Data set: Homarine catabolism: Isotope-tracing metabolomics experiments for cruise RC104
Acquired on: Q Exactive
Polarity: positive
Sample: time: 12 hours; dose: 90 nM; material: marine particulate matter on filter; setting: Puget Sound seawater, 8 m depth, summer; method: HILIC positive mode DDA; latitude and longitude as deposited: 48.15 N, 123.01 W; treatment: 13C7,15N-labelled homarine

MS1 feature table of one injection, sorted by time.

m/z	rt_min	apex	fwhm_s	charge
714.5644	10.47	1.9e4	26	-
416.5564	10.47	1.5e4	25	-
499.0570	10.50	6.9e4	35	-
607.0602	10.50	6.7e4	29	-
871.0786	10.50	6.7e4	18	-
606.0619	10.50	5.9e4	24	-
723.0523	10.50	3.8e4	39	-
603.0659	10.50	3.0e4	15	-
552.5592	10.50	2.7e4	20	-
873.5749	10.50	1.7e4	22	-
205.9866	10.50	1.5e4	8	-
223.0966	10.50	1.5e4	14	-
745.0924	10.50	1.4e4	23	-
578.5612	10.50	1.0e4	17	-
445.0550	10.52	4.6e4	33	-
609.0573	10.52	2.7e4	36	-
554.5560	10.52	2.3e4	10	-
579.5574	10.52	1.6e4	7	-
230.0468	10.52	1.5e4	42	-
247.1654	10.52	1.5e4	11	-
656.0692	10.52	1.5e4	21	-
143.0641	10.52	1.4e4	12	-
871.5777	10.52	1.2e4	8	-
611.0540	10.52	1.2e4	15	-
505.0484	10.52	7.5e3	14	-
313.5455	10.54	2.7e4	27	-
869.0805	10.54	1.5e4	17	-
170.0098	10.54	1.3e4	37	-
183.9961	10.54	1.2e4	41	-
409.0144	10.54	1.0e4	23	-
130.1341	10.54	7.9e3	13	-
182.0483	10.54	7.4e3	10	-
341.0086	10.54	6.9e3	22	-
151.0424	10.56	4.2e4	17	-
344.0414	10.56	3.3e4	33	-
712.5671	10.56	2.5e4	16	-
289.0411	10.56	2.4e4	36	-
713.5661	10.56	2.3e4	17	-
743.0951	10.56	1.9e4	34	-
495.0632	10.56	1.7e4	37	-
367.4973	10.56	1.6e4	22	-
737.1036	10.56	1.3e4	21	-
343.0057	10.56	1.3e4	45	-
397.0447	10.56	1.3e4	37	-
363.5531	10.56	1.2e4	24	-
277.0895	10.56	1.1e4	20	-
339.0486	10.58	5.8e4	24	-
418.5533	10.58	4.2e4	27	-
395.0476	10.58	4.0e4	29	-
447.0520	10.58	3.9e4	16	-
877.0693	10.58	3.2e4	45	1
364.5520	10.58	2.5e4	15	-
392.0515	10.58	2.2e4	6	-
196.0800	10.58	2.1e4	17	-
421.5489	10.58	1.8e4	14	-
449.0490	10.58	1.4e4	20	-
217.1071	10.58	1.4e4	31	-
555.5547	10.58	1.2e4	23	-
101.0350	10.58	9.1e3	17	-
548.0662	10.58	9.0e3	17	-
134.0966	10.58	7.6e3	12	-
497.0600	10.60	5.9e4	34	-
389.0564	10.60	3.4e4	31	-
604.0649	10.60	3.1e4	26	-
341.0455	10.60	2.9e4	17	-
365.5505	10.60	2.0e4	21	-
821.0703	10.60	1.5e4	29	-
314.5441	10.60	1.2e4	22	-
197.9640	10.60	1.1e4	9	-
876.5692	10.60	9.3e3	11	-
142.0040	10.60	8.9e3	11	-
199.9611	10.60	8.8e3	28	-
77.0393	10.60	7.6e3	26	-
167.0471	10.60	6.8e3	13	-
710.5693	10.60	6.7e3	7	-
287.0440	10.62	7.0e4	38	-
283.0499	10.62	5.9e4	45	-
501.0539	10.62	5.3e4	32	-
97.0289	10.62	4.1e4	17	-
95.0497	10.62	4.0e4	25	-
417.5549	10.62	2.7e4	22	-
163.0601	10.62	2.6e4	20	-
215.0893	10.62	2.4e4	44	-
127.0392	10.62	1.5e4	12	-
145.0498	10.62	1.3e4	23	-
89.0603	10.62	1.2e4	7	-
330.1376	10.64	3.9e4	20	-
450.0480	10.64	3.9e4	28	-
337.0515	10.64	3.9e4	20	-
608.0591	10.64	3.7e4	27	-
202.0937	10.64	3.5e4	16	-
312.5470	10.64	3.1e4	31	-
553.5575	10.64	2.6e4	25	-
202.1000	10.64	1.9e4	16	-
722.0523	10.64	1.2e4	19	-
472.5554	10.64	8.3e3	7	-
442.0597	10.66	4.6e4	35	-
419.5519	10.66	3.9e4	19	-
311.5485	10.66	3.4e4	25	-
85.0290	10.66	3.1e4	20	-
93.0552	10.66	3.0e4	20	-
420.5505	10.66	3.0e4	17	-
310.5499	10.66	2.9e4	8	-
86.0800	10.66	2.6e4	53	-
823.0673	10.66	1.1e4	19	-
201.0903	10.66	1.0e4	10	-
91.0395	10.66	1.0e4	21	-
452.0451	10.66	9.6e3	20	-
270.1482	10.66	9.5e3	23	-
128.1184	10.66	7.4e3	21	-
75.0448	10.66	7.1e3	7	-
366.5488	10.69	1.8e4	23	-
345.0027	10.69	1.2e4	24	-
228.2323	10.69	1.0e4	52	-
183.0864	10.69	1.0e4	20	-
290.9379	10.69	7.0e3	44	-
195.0106	10.71	1.7e4	58	-
288.9408	10.71	1.1e4	48	-
230.0846	10.71	7.3e3	11	-
132.0657	10.71	7.2e3	23	-
219.0474	10.73	9.1e3	11	-
161.9873	10.73	7.2e3	16	-
230.2479	10.73	6.8e3	18	-
166.0533	10.76	6.9e4	30	-
249.0619	10.76	1.1e4	20	-
385.1288	10.78	1.5e4	21	-
181.9990	10.78	8.7e3	47	-
279.1591	10.78	8.2e3	19	-
170.9937	10.81	2.6e4	48	-
580.5581	10.81	9.3e3	11	-
101.1078	10.83	5.2e4	39	-
204.1231	10.83	3.0e4	25	-
187.1442	10.85	8.9e3	8	-
158.1540	10.88	1.1e4	36	-
609.0072	10.88	1.1e4	28	-
160.9770	10.88	1.0e4	43	-
722.0520	10.88	8.3e3	8	-
138.0220	10.89	3.3e4	41	-
94.5472	10.89	1.9e4	23	-
164.9599	10.89	1.6e4	58	-
102.0739	10.89	1.2e4	21	-
121.0813	10.89	9.5e3	21	-
174.9947	10.91	6.9e4	52	-
259.1289	10.91	5.1e4	15	-
124.0065	10.91	2.8e4	38	-
133.9681	10.91	1.8e4	39	-
172.9909	10.91	1.8e4	47	-
193.1265	10.91	1.3e4	13	-
326.0312	10.91	9.5e3	18	-
182.0483	10.91	8.9e3	13	-
189.1235	10.91	8.8e3	28	-
140.0108	10.93	4.1e4	25	-
173.0211	10.93	3.4e4	23	-
207.9836	10.93	1.9e4	60	-
181.9864	10.93	1.6e4	56	-
236.0740	10.93	1.1e4	72	-
178.0145	10.93	1.0e4	19	-
210.9906	10.93	7.6e3	27	-
313.1433	10.93	7.3e3	39	-
199.0077	10.93	7.2e3	24	-
117.0661	10.93	6.9e3	14	-
177.1253	10.93	6.9e3	6	-
86.0845	10.96	5.8e4	52	-
269.0396	10.96	2.1e4	23	-
165.0862	10.96	1.6e4	23	-
173.0592	10.96	1.5e4	41	-
264.0843	10.96	9.6e3	18	-
873.5741	10.96	7.6e3	12	-
292.1155	10.98	2.8e4	22	-
160.0735	10.98	1.9e4	16	-
141.0658	10.98	1.9e4	16	-
150.0858	10.98	1.4e4	16	-
186.0277	10.98	1.0e4	28	-
96.0449	10.98	9.0e3	44	-
84.0450	10.98	8.4e3	10	-
151.0828	11.00	6.9e4	23	-
167.0866	11.00	6.8e4	24	-
166.0833	11.00	2.7e4	21	-
103.0709	11.00	2.6e4	23	-
186.9713	11.00	2.2e4	51	-
150.0794	11.00	2.0e4	24	-
134.0998	11.00	2.0e4	24	-
188.9684	11.00	1.7e4	45	-
234.1085	11.00	1.6e4	29	-
165.0952	11.00	1.5e4	20	-
186.0544	11.00	1.1e4	28	-
211.0748	11.00	1.1e4	23	-
109.0764	11.00	1.0e4	75	-
82.5377	11.00	1.0e4	36	-
304.2481	11.00	8.6e3	23	-
111.5411	11.00	7.3e3	12	-
213.0940	11.00	7.2e3	17	-
170.0271	11.00	6.8e3	7	-
170.9578	11.03	6.2e4	58	-
122.0847	11.03	4.3e4	23	-
166.0896	11.03	2.7e4	24	-
185.9873	11.03	1.8e4	57	-
174.0107	11.03	1.6e4	59	-
151.1312	11.03	1.4e4	133	-
182.1120	11.03	1.3e4	19	-
